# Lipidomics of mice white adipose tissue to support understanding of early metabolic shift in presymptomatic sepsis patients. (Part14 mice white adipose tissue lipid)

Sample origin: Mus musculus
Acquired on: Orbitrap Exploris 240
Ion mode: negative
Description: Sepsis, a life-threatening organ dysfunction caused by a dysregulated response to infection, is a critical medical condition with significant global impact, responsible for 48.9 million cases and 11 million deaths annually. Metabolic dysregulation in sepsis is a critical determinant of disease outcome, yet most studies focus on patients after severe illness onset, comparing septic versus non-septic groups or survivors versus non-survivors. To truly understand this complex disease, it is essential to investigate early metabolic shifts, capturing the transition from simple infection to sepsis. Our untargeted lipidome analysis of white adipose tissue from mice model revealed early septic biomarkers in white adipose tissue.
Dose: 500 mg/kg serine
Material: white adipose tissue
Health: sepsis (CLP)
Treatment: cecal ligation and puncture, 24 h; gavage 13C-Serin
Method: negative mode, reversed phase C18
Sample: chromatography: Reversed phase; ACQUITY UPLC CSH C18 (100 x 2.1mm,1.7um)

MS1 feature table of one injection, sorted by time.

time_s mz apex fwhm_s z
875 762.623 1.4e5 4 -
876 1342.196 5.5e5 4 1
876 926.690 3.1e5 4 1
876 685.610 2.2e5 4 1
876 1017.732 2.1e5 4 1
876 875.691 1.8e5 5 1
876 1352.230 4.2e5 3 1
876 1350.231 3.5e5 3 1
876 1340.191 3.2e5 3 1
876 1233.257 2.9e5 5 1
876 1331.305 2.8e5 4 1
876 1332.171 2.0e5 3 1
877 668.620 6.8e5 5 1
877 792.633 6.1e5 4 1
877 741.636 5.1e5 4 1
877 1030.747 4.7e5 5 1
877 658.591 1.8e5 3 1
877 678.639 1.6e5 5 1
877 813.534 1.6e5 4 1
877 1383.294 1.6e5 5 1
878 728.626 4.9e5 8 1
878 748.402 4.0e5 4 1
878 755.651 1.8e5 4 1
878 806.650 1.8e5 5 1
878 738.660 9.3e5 5 1
878 1189.250 3.1e5 5 -
878 1187.251 2.5e5 5 -
878 1097.201 2.4e5 5 1
878 758.606 2.1e5 5 1
879 766.618 3.1e5 4 1
879 804.633 2.7e5 3 1
879 706.635 1.7e5 5 1
880 726.617 6.2e5 4 -
880 688.601 5.3e5 4 1
880 753.636 3.0e5 3 1
880 870.703 2.1e5 5 1
881 727.620 8.5e5 5 -
881 1486.354 5.8e5 3 1
881 224.027 5.7e5 4 -
881 670.591 3.7e5 4 1
